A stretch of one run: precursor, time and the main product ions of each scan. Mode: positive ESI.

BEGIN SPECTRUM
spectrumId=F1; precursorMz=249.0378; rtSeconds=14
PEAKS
(84.0814,16), (101.0109,12), (104.1074,100), (112.1126,21), (115.0236,29),
(118.0854,17), (119.0198,16), (132.1012,12), (133.0346,65), (136.0485,19),
(142.0863,15), (143.0195,21), (151.0442,15), (154.0852,16), (159.0620,33),
(161.0293,99), (173.0997,20), (216.1232,16), (230.1575,29), (231.1612,12),
(232.1187,19), (247.0791,34)
END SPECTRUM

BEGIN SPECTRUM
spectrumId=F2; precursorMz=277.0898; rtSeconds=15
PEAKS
(84.0811,4), (112.0752,3), (129.0032,4), (132.1020,7), (133.0339,6),
(136.0478,3), (140.0686,3), (143.0180,5), (144.1019,18), (146.0203,4),
(151.0448,3), (160.0967,3), (161.0298,9), (166.0833,16), (175.0432,10),
(176.0453,4), (183.0134,5), (187.0532,5), (193.0741,3), (200.1273,6),
(230.0857,5), (277.0896,100)
END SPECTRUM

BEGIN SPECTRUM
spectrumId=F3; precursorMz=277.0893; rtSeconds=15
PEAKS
(84.0454,4), (84.0817,7), (113.0090,4), (115.0226,4), (128.0712,5),
(132.1021,7), (133.0341,17), (140.0655,5), (144.1025,9), (151.0455,5),
(155.0180,5), (161.0286,9), (165.0385,4), (166.0840,16), (175.0450,7),
(177.0424,4), (183.0520,6), (187.0562,4), (200.1302,4), (214.1064,4),
(219.0728,4), (277.0892,100)
END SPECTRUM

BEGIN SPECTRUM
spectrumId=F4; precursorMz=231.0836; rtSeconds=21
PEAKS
(70.0656,23), (84.0815,4), (86.0967,5), (96.0807,6), (100.0755,7),
(114.0542,12), (114.0909,6), (124.0759,7), (142.0857,100), (143.0898,7),
(152.0697,4), (229.1541,78)
END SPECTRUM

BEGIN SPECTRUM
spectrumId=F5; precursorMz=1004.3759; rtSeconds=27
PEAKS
(160.0429,11), (189.0695,15), (229.0634,7), (273.0541,3), (295.1114,4),
(321.0901,4), (323.1062,100), (324.1098,19), (325.1043,6), (339.1001,3),
(340.1318,11), (349.0852,4), (367.0957,67), (368.0987,13), (369.0945,5),
(384.1219,42), (385.1253,8)
END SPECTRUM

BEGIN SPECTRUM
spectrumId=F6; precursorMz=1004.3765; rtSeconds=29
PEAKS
(160.0422,9), (189.0682,15), (208.0609,3), (229.0638,6), (273.0527,4),
(295.1116,4), (321.0895,4), (323.1057,100), (324.1091,17), (325.1060,6),
(339.1012,3), (340.1314,10), (367.0954,69), (368.0988,13), (369.0938,5),
(384.1218,40), (385.1240,7)
END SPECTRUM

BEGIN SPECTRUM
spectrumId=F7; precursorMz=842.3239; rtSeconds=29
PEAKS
(160.0422,12), (189.0683,25), (191.0780,4), (208.0620,3), (229.0641,9),
(273.0545,3), (277.1019,4), (295.1122,5), (305.0980,4), (321.0898,5),
(323.1058,100), (324.1098,20), (325.1028,8), (339.1013,4), (340.1322,6),
(349.0857,3), (367.0958,61), (368.0984,13), (384.1213,24), (385.1244,5)
END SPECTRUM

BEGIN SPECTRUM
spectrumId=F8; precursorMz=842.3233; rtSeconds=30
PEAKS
(160.0415,14), (189.0686,19), (191.0795,4), (229.0650,7), (235.0718,4),
(277.1004,4), (295.1086,3), (321.0922,4), (323.1057,100), (324.1097,16),
(325.1044,6), (339.1007,5), (340.1283,5), (349.0871,4), (367.0957,47),
(368.1003,9), (369.0992,4), (384.1224,23), (385.1252,7)
END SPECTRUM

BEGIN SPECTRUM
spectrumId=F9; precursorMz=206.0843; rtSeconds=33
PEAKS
(70.0665,24), (74.0596,9), (86.0970,8), (87.0262,100), (87.1026,7),
(93.0198,6), (93.0709,7), (107.0497,19), (114.0504,8), (115.0204,12),
(115.0575,10), (116.0269,7), (117.0635,9), (120.0823,5), (131.0010,12),
(133.0531,5), (134.0611,9), (149.0099,14), (159.0686,9), (160.0758,26),
(161.0716,5), (206.0842,10)
END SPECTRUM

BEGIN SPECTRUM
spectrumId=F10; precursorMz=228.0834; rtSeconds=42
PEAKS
(87.0266,19), (107.0491,30), (114.0371,26), (120.0825,6), (122.0595,100),
(123.0615,7), (123.0793,7), (131.0484,6), (133.0521,8), (134.0597,22),
(136.0741,7), (146.0608,16), (148.0752,26), (156.0696,6), (160.0422,22),
(163.0851,18), (173.0707,19), (180.0642,11), (188.1060,6), (189.0669,13),
(191.0846,8), (217.0574,6)
END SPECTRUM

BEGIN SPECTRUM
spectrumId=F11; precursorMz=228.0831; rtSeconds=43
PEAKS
(70.0650,10), (86.0955,11), (87.0263,17), (95.0492,19), (107.0498,33),
(114.0375,28), (119.0493,8), (122.0596,100), (123.0680,8), (131.0006,11),
(133.0278,10), (134.0602,28), (135.0531,10), (146.0596,28), (148.0750,30),
(160.0427,22), (163.0853,15), (165.0700,12), (167.0712,14), (173.0712,20),
(180.0666,10), (217.0592,9)
END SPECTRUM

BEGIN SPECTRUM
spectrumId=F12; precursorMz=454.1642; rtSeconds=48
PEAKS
(88.0767,7), (107.0501,13), (114.0378,8), (122.0594,25), (126.0384,8),
(128.0527,15), (143.0621,5), (160.0427,58), (163.0876,14), (174.0573,22),
(189.0685,100), (190.0719,6), (191.0759,10), (192.0994,9), (193.0980,13),
(217.0598,5), (267.1175,5), (277.0994,8), (295.1077,5), (323.1053,44),
(324.1087,6), (349.0846,6)
END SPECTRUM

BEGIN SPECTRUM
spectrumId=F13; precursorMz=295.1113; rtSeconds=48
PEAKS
(84.0811,7), (95.0487,7), (107.0485,7), (122.0603,100), (123.0804,17),
(125.0588,7), (128.0524,54), (131.0009,9), (136.0759,7), (146.0609,8),
(149.0168,6), (152.0150,8), (154.0537,6), (159.1173,7), (160.0408,10),
(165.0620,6), (179.0680,9), (189.0714,10), (205.0838,8), (237.1097,15),
(252.0673,10), (293.1325,7)
END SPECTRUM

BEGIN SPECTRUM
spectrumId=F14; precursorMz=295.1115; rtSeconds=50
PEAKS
(79.0540,5), (84.0814,8), (87.0267,6), (95.0485,11), (101.0619,5),
(107.0516,11), (114.0376,8), (122.0592,100), (123.0812,9), (128.0516,47),
(130.9992,12), (136.0747,6), (137.0099,6), (143.0597,5), (159.1169,6),
(160.0432,6), (174.0565,10), (176.1075,7), (189.0682,22), (237.1124,20),
(252.0682,20), (293.1344,9)
END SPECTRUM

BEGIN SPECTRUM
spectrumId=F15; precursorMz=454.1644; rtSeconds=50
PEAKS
(88.0761,15), (107.0494,16), (114.0372,13), (122.0604,10), (128.0511,7),
(133.0307,5), (143.0666,6), (160.0428,53), (161.0467,5), (163.0842,8),
(174.0571,21), (189.0688,100), (190.0709,12), (191.0801,21), (192.1010,8),
(232.0793,4), (243.1146,6), (277.0989,9), (295.1102,8), (305.0956,8),
(323.1046,40), (324.1102,6)
END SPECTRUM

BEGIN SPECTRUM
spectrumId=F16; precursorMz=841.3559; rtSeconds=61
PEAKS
(97.0288,20), (103.0389,9), (117.0540,9), (127.0373,5), (143.0699,100),
(144.0736,15), (145.0447,7), (155.0704,11), (167.0717,4), (173.0809,11),
(174.0786,6), (185.0795,19), (186.0824,4), (203.0917,68), (204.0949,11),
(221.1024,36), (279.1459,7), (289.1133,4), (383.1516,4), (440.1588,4)
END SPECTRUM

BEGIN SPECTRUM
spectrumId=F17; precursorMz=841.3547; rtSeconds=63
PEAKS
(97.0284,38), (113.0610,7), (127.0383,5), (127.0737,6), (143.0697,100),
(144.0743,10), (145.0508,16), (155.0725,8), (173.0787,7), (185.0818,22),
(203.0920,52), (204.0924,13), (221.1020,39), (223.0952,5), (279.1449,6),
(493.0948,4)
END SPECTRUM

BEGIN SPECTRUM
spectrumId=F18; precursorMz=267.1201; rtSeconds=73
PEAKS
(91.0542,10), (95.0849,11), (97.0651,9), (105.0674,8), (107.0854,8),
(109.0649,9), (112.9911,18), (120.0797,7), (123.0797,21), (127.0417,7),
(131.0011,100), (135.0804,8), (136.0379,7), (137.0587,12), (139.0059,9),
(149.0116,38), (167.0213,15), (177.0074,19), (180.1103,6), (195.0158,16),
(209.0803,21), (265.1018,8)
END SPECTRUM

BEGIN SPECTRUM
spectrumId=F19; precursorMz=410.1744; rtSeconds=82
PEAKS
(107.0492,14), (116.0711,10), (120.0848,7), (122.0595,7), (127.0054,10),
(128.0528,13), (136.0768,9), (145.0180,7), (160.0428,17), (163.0856,22),
(174.0561,18), (189.0687,100), (190.0710,9), (191.0840,16), (209.0766,7),
(213.1232,8), (219.0537,13), (223.0958,10), (229.0649,12), (249.1020,7),
(305.0976,8), (323.1054,14)
END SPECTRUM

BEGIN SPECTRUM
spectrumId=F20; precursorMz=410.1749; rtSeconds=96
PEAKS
(88.0768,6), (107.0496,13), (122.0626,5), (126.0379,5), (128.0522,9),
(133.0288,11), (160.0414,14), (161.0438,5), (163.0875,13), (174.0577,13),
(189.0690,100), (191.0825,11), (193.0883,5), (201.0689,6), (209.0788,5),
(223.0907,5), (229.0655,11), (237.1071,5), (277.1021,6), (278.0851,5),
(305.0948,7), (323.1070,28)
END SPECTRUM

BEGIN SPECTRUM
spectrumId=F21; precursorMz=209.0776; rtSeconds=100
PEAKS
(116.0495,20), (134.0594,16), (144.0443,36), (145.0470,4), (148.0385,8),
(162.0548,100), (163.0582,11)
END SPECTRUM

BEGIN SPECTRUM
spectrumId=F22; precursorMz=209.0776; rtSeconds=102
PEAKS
(92.0501,4), (116.0500,18), (134.0597,11), (135.0624,3), (144.0443,42),
(145.0473,5), (148.0406,8), (162.0551,100), (163.0567,9)
END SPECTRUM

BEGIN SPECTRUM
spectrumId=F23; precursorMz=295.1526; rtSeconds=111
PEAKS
(87.0274,7), (97.0644,6), (107.0854,6), (114.9961,6), (119.0590,13),
(120.0777,6), (123.0800,11), (130.9997,6), (139.0070,8), (152.0687,6),
(162.0505,5), (163.0495,100), (164.0510,5), (177.1268,6), (179.0677,22),
(179.1088,5), (207.1006,7), (215.0636,5), (219.0979,7), (235.0950,9),
(237.1115,36), (293.1345,6)
END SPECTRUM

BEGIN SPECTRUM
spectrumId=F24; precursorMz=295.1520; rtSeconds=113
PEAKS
(86.0992,7), (89.0581,6), (107.0856,7), (123.0429,9), (123.0808,12),
(136.0736,6), (137.0570,6), (145.0359,8), (149.0116,6), (156.9997,5),
(163.0505,100), (164.0534,11), (177.0897,5), (235.1283,11), (237.1104,17),
(238.1077,6), (277.1441,7), (293.1351,10), (293.1711,7), (295.1491,8)
END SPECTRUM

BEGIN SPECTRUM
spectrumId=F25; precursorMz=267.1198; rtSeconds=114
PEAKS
(91.0541,9), (93.0692,11), (105.0697,36), (111.0425,9), (112.9899,9),
(119.0858,18), (121.1012,18), (123.0812,25), (131.0016,100), (135.0793,20),
(142.0777,10), (143.0870,9), (144.0891,14), (147.0805,17), (149.0121,36),
(158.0723,13), (159.0814,11), (167.0237,11), (177.0067,28), (196.0868,9),
(209.0784,18), (267.1199,11)
END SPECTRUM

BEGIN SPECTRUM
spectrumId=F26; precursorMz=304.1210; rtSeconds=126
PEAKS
(81.0690,75), (107.0503,31), (109.0651,100), (110.0731,43), (111.0837,42),
(119.0892,32), (123.0837,30), (137.0571,54), (137.0941,36), (147.0792,45),
(149.0138,30), (167.0303,36), (167.0709,32), (169.0151,40), (189.0375,42),
(209.0583,41)
END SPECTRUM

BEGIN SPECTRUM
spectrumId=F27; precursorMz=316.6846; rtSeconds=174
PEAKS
(70.0644,17), (72.0803,12), (85.0282,11), (110.0699,12), (112.0868,20),
(115.0871,11), (116.0689,53), (138.0644,13), (139.0766,11), (149.0592,23),
(150.0916,43), (157.1065,11), (180.1016,23), (198.1129,11), (211.1527,25),
(215.1373,13), (216.1233,14), (225.1338,12), (228.1855,15), (239.1494,100),
(240.1504,16), (256.1775,15)
END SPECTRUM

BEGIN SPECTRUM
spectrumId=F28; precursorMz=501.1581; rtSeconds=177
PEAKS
(86.1016,4), (116.0709,5), (124.0506,4), (129.1033,5), (136.0747,9),
(137.0633,8), (139.0378,4), (143.0760,6), (157.0199,7), (179.1032,7),
(189.0692,14), (191.0873,7), (281.1355,7), (285.1168,7), (295.1167,4),
(301.0723,9), (317.0800,5), (323.1090,11), (471.1089,8), (501.1586,100)
END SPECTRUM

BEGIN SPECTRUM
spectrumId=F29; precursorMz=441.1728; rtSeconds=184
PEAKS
(110.0707,3), (129.0662,2), (136.0744,11), (160.0456,3), (166.0617,6),
(167.0657,2), (177.0552,3), (181.0917,2), (185.0415,7), (185.0808,4),
(190.0448,3), (201.0390,3), (204.0761,5), (205.0856,3), (253.1480,2),
(255.1138,2), (267.1205,4), (269.1320,3), (309.1653,2), (321.0838,3),
(439.1491,2), (441.1721,100)
END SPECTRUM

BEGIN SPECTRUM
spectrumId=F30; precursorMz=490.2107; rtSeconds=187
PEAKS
(129.0648,5), (137.0414,30), (139.0406,6), (143.1181,5), (160.0422,6),
(161.1331,5), (165.0361,9), (171.1129,6), (172.0412,10), (194.0056,8),
(201.1219,6), (209.0259,100), (209.0614,13), (210.0291,11), (211.0232,7),
(215.1395,6), (221.0955,6), (226.1132,6), (265.1049,5), (267.1178,6),
(310.1494,8), (311.1504,6)
END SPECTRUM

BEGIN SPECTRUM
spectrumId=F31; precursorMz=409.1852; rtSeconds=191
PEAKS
(85.0282,6), (86.0960,6), (110.0716,6), (120.0815,20), (121.1025,6),
(129.1018,11), (131.0870,5), (136.0750,10), (160.0435,14), (160.0747,5),
(162.0572,6), (203.0530,11), (227.1298,7), (229.1247,7), (235.0909,6),
(237.1106,7), (339.1207,5), (391.1951,68), (392.1971,6), (407.1890,6),
(407.2284,7), (409.1866,100)
END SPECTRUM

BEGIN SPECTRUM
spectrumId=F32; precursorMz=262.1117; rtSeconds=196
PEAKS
(67.0544,10), (79.0544,3), (81.0705,3), (85.0312,3), (91.0539,6),
(93.0697,14), (95.0858,100), (96.0903,8), (98.9755,3), (99.0452,4),
(123.0808,22), (124.0847,5), (127.0574,8), (131.0022,3), (141.0910,10)
END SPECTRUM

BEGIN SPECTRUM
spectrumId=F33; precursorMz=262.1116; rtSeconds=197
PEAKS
(67.0558,11), (86.9915,6), (93.0696,14), (95.0862,100), (96.0897,9),
(97.0652,4), (99.0268,12), (121.1037,4), (123.0806,30), (127.0579,13),
(131.0016,7), (141.0911,11), (173.0828,3)
END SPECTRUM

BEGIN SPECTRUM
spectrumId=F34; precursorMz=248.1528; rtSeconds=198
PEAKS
(84.0814,14), (91.0545,9), (103.0538,10), (104.0628,6), (107.0496,14),
(110.0968,5), (112.1126,18), (113.0721,13), (119.0491,8), (120.0565,5),
(131.0490,11), (155.1188,56), (156.1219,4), (179.0858,7), (181.0664,6),
(182.0742,10), (197.0975,6), (197.1286,5), (207.0820,8), (210.0691,20),
(225.0910,100), (226.0954,11)
END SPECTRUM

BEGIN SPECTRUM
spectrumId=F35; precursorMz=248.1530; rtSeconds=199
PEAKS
(84.0822,17), (91.0549,12), (103.0547,7), (104.0621,7), (107.0504,13),
(112.1130,26), (113.0704,14), (119.0501,14), (120.0584,10), (129.1389,9),
(131.0496,13), (155.1189,47), (181.0669,7), (182.0744,11), (197.0608,6),
(197.0974,7), (207.0817,8), (210.0680,17), (211.0720,7), (212.1767,6),
(225.0918,100), (226.0946,11)
END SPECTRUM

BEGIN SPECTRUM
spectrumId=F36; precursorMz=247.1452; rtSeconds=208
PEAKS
(84.0813,14), (91.0557,20), (109.0667,20), (112.1127,44), (113.0711,12),
(117.0338,18), (118.0420,17), (119.0503,53), (120.0580,26), (121.0616,10),
(124.0875,10), (126.0393,12), (129.1391,20), (131.0013,11), (132.0383,15),
(133.1042,10), (145.0295,16), (146.0375,99), (147.0405,16), (155.1189,100),
(203.0995,12), (225.0935,15)
END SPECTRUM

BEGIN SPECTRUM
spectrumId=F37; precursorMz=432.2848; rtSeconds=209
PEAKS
(70.0651,11), (84.0815,6), (86.0966,15), (89.0612,75), (90.0638,9),
(121.1021,6), (122.0615,22), (129.1038,9), (130.0849,6), (131.0853,6),
(133.0871,100), (134.0934,7), (135.0802,5), (136.0759,7), (156.0759,5),
(159.0814,6), (171.1025,6), (177.1136,35), (187.1456,5), (221.1418,7),
(415.2611,7), (416.2682,5)
END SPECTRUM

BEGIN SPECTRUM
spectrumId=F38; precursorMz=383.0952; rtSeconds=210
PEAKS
(87.0270,5), (100.0402,4), (114.0384,27), (121.0296,100), (122.0330,6),
(128.0542,23), (160.0443,70), (161.0474,4), (174.0601,14), (178.0514,8),
(189.0684,4), (293.0982,3)
END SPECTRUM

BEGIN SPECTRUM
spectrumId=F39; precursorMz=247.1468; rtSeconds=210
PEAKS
(84.0824,25), (89.0396,13), (91.0554,29), (109.0655,6), (110.0974,6),
(112.1135,48), (113.0717,14), (117.0350,25), (118.0431,27), (119.0500,40),
(120.0578,53), (129.1389,6), (132.0401,24), (145.0297,20), (146.0375,100),
(147.0434,9), (155.1192,65), (156.1230,7), (161.0233,6), (163.0393,11),
(223.0766,6), (237.0936,12)
END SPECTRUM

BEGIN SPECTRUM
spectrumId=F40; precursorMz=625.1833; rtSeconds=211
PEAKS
(475.9986,4), (477.9953,5), (540.0130,12), (558.0231,4), (622.0369,100),
(623.0391,22)
END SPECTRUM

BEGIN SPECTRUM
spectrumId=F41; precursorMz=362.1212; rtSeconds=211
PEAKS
(120.0814,8), (123.0700,17), (138.0935,13), (149.0729,63), (150.0547,20),
(152.0726,26), (154.0878,10), (164.0720,12), (165.0670,25), (178.0338,8),
(180.0492,22), (181.0439,12), (196.0447,48), (198.0606,13), (201.1240,9),
(214.0554,33), (296.1059,14), (310.1217,27), (311.1262,17), (344.1100,100),
(345.1122,17), (362.1230,18)
END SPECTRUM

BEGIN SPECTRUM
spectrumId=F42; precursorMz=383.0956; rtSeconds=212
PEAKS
(87.0276,5), (100.0400,4), (114.0381,27), (121.0298,100), (122.0330,8),
(128.0545,28), (160.0443,75), (161.0482,4), (162.0556,9), (174.0605,17),
(178.0518,12), (189.0697,5), (293.0970,5), (297.0893,9), (311.1048,4),
(325.0858,51), (326.0876,5), (339.1035,20), (367.0967,16)
END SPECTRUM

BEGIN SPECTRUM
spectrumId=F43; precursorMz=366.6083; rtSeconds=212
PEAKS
(87.0278,19), (107.0502,46), (114.0395,51), (121.0282,38), (122.0628,26),
(129.1028,20), (134.0594,15), (145.0277,14), (149.0612,22), (160.0457,100),
(162.0582,25), (163.0395,17), (163.0878,15), (177.0557,87), (187.0588,15),
(189.0710,65), (209.0438,13), (209.0817,16), (217.0633,35), (243.0469,32),
(255.0448,18), (349.0893,39)
END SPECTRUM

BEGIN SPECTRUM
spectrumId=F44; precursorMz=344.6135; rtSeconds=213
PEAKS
(87.0274,30), (105.0714,29), (107.0501,57), (107.0871,28), (114.0394,41),
(122.0286,18), (122.0627,17), (133.1019,51), (135.1186,21), (147.0827,28),
(160.0451,48), (161.0974,92), (162.0562,21), (163.0879,23), (179.1092,18),
(189.0710,100), (207.1031,28), (243.0447,22), (255.0474,31), (265.0887,17),
(323.1101,25), (331.0766,18)
END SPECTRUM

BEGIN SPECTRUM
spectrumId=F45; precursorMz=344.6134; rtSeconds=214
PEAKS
(86.0977,66), (87.0277,13), (105.0725,15), (107.0504,88), (114.0380,59),
(122.0612,32), (128.0540,17), (133.1023,21), (148.0767,22), (160.0438,69),
(161.0979,38), (162.0557,16), (163.0865,14), (165.0524,14), (181.0483,15),
(187.0547,28), (189.0715,100), (199.1830,16), (209.0432,13), (243.0452,20),
(255.0459,27), (323.1113,13)
END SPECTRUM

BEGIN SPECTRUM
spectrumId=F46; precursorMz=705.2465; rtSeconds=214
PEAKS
(122.0615,30), (160.0446,22), (174.0609,21), (189.0708,49), (191.0867,24),
(217.0627,15), (229.0676,9), (311.1075,99), (312.1086,12), (323.1099,100),
(324.1138,20), (338.1172,20), (339.1020,25), (340.1339,12), (349.0895,39),
(350.0948,10), (366.1139,26), (470.1432,10), (515.1696,9), (529.1816,24),
(546.2082,13), (556.2006,10)
END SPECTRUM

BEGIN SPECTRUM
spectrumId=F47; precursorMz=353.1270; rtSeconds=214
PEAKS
(87.0281,13), (107.0510,61), (114.0387,54), (122.0617,42), (126.0384,13),
(128.0547,24), (134.0616,19), (148.0774,14), (160.0445,96), (162.0562,20),
(163.0887,21), (174.0598,21), (187.0559,18), (189.0714,100), (191.0825,18),
(217.0632,19), (243.0475,13), (255.0458,29), (311.1070,16), (323.1105,21),
(331.0788,14), (349.0895,50)
END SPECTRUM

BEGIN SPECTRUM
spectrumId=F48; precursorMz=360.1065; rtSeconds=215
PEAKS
(107.0744,7), (122.0627,10), (134.0489,11), (135.0689,9), (149.0726,100),
(150.0567,24), (163.0636,4), (165.0149,6), (179.0288,5), (180.0136,11),
(180.0379,26), (180.0694,9), (181.0443,4), (181.0743,10), (198.0252,8),
(212.0402,92), (213.0427,8), (253.1267,5), (285.1161,4), (312.1027,7),
(327.1255,26), (360.1042,23)
END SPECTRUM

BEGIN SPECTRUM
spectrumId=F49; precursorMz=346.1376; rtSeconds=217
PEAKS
(86.0977,6), (93.0718,7), (107.0855,5), (120.0827,34), (133.1030,8),
(135.0595,5), (136.0776,36), (147.0808,5), (150.0461,13), (150.0937,56),
(151.1014,30), (161.0972,16), (165.0682,59), (166.0345,5), (166.0885,8),
(168.1035,11), (182.0659,100), (183.0690,7), (204.0658,24), (284.1447,7),
(298.1234,9), (313.1458,13)
END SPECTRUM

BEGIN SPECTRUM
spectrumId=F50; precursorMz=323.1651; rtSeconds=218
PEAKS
(96.0818,4), (124.0775,25), (136.0777,41), (137.0807,4), (164.0731,100),
(165.0767,7), (182.0839,11)
END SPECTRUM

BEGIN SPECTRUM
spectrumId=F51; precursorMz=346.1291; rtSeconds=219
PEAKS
(93.0712,8), (120.0828,48), (121.0886,10), (135.0574,16), (136.0774,47),
(137.0813,7), (150.0442,11), (150.0932,80), (151.1013,47), (165.0681,57),
(166.0887,12), (168.1041,25), (181.0096,6), (182.0661,100), (183.0693,11),
(184.0610,5), (204.0660,14), (214.0566,5), (284.1437,12), (298.1224,9),
(313.1469,12), (346.1276,17)
END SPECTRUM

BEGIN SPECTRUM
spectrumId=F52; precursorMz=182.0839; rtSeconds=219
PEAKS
(91.0552,3), (93.0680,5), (108.0819,4), (119.0638,3), (123.0828,11),
(136.0776,54), (137.0190,70), (137.0848,5), (138.0199,8), (139.0149,8),
(140.9648,4), (158.9754,4), (165.0145,100), (166.0170,11), (167.0128,7),
(180.0382,21)
END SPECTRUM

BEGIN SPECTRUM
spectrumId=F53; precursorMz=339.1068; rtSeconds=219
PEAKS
(100.0399,5), (110.0729,3), (121.0301,100), (122.0337,7), (128.0545,41),
(146.0650,4), (164.0720,7), (174.0610,23), (178.0520,14), (189.0714,7),
(293.1001,8), (294.1028,3)
END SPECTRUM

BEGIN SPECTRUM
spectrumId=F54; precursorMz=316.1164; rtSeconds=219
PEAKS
(108.0828,8), (109.0889,4), (120.0824,6), (134.0504,9), (136.0774,63),
(137.0852,36), (138.0912,3), (149.0729,72), (150.0739,5), (154.0887,13),
(168.0498,100), (169.0534,8), (170.0497,3), (181.0458,5), (182.0662,6),
(211.0777,4), (268.1129,8), (282.1270,4), (283.1353,21), (316.1165,14)
END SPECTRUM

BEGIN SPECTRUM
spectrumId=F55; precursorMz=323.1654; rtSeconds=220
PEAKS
(96.0831,4), (124.0779,23), (136.0779,48), (164.0733,100), (165.0767,8),
(182.0843,12)
END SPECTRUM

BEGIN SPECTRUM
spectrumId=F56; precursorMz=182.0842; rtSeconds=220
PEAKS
(91.0556,7), (93.0482,9), (93.0717,12), (110.0039,5), (122.0603,5),
(123.0829,19), (136.0782,50), (137.0194,98), (137.0809,8), (139.0114,10),
(165.0143,100), (166.0189,18), (167.0112,7), (180.0369,8)
END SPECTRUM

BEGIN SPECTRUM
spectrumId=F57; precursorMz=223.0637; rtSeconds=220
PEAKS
(106.0444,14), (107.0506,27), (124.0774,9), (133.0311,11), (134.0385,32),
(135.0459,11), (161.0242,8), (162.0337,100), (163.0393,18), (165.0242,11),
(167.0730,8), (178.0291,11), (179.0356,32), (180.0432,9), (190.0293,64),
(192.0378,8), (193.0147,14), (194.0259,9), (207.0324,49), (208.0393,25),
(210.0477,8), (223.0640,40)
END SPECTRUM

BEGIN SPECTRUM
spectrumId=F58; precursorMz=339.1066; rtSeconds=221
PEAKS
(87.0279,4), (100.0411,5), (121.0304,100), (122.0338,6), (128.0549,45),
(174.0611,24), (178.0522,14), (189.0684,5), (293.1009,5)
END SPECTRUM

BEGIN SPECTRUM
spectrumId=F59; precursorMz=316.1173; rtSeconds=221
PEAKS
(105.0362,7), (107.0891,4), (108.0825,9), (120.0829,9), (121.0854,7),
(134.0490,6), (135.0567,5), (136.0776,62), (137.0859,36), (149.0722,69),
(150.0756,6), (154.0892,11), (167.0356,5), (168.0500,100), (169.0504,7),
(170.0457,6), (176.0827,5), (181.0444,10), (182.0683,13), (268.1146,11),
(283.1352,16), (316.1174,6)
END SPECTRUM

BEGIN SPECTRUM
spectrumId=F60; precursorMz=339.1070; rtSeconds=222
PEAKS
(87.0282,4), (100.0411,6), (121.0303,100), (122.0338,6), (128.0550,40),
(174.0607,20), (178.0527,13), (189.0689,4), (293.1008,4)
END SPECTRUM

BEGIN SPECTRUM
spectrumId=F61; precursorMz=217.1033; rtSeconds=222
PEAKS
(107.0485,3), (120.0451,15), (131.0047,3), (131.0493,5), (133.0548,6),
(144.0827,4), (145.0677,6), (155.0632,7), (171.0574,4), (172.0784,29),
(173.0810,3), (174.0853,5), (184.0660,12), (189.1049,18), (199.0898,100),
(200.0952,6), (202.0767,5), (217.1002,50)
END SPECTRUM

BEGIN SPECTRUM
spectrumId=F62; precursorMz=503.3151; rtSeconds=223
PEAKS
(86.0963,12), (89.0617,100), (90.0644,9), (101.0735,6), (120.0836,10),
(128.0571,7), (129.1068,10), (133.0883,96), (134.0921,9), (135.0831,7),
(160.0453,12), (162.0574,6), (164.0749,7), (171.1127,6), (173.1337,9),
(175.1193,9), (177.1143,26), (201.1244,8), (203.0871,9), (209.0780,7),
(221.1390,8), (251.1037,7)
END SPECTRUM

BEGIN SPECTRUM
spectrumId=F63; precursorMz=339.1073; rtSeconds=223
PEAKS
(87.0285,5), (100.0411,6), (121.0304,100), (122.0342,6), (128.0553,40),
(129.0579,3), (146.0661,3), (174.0611,21), (178.0532,13), (189.0693,3),
(293.1012,4)
END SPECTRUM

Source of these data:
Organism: Homo sapiens
MS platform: maXis
Method: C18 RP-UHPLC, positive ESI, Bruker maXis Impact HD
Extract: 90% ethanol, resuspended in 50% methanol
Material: feces (swab extract)
Data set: feeding study
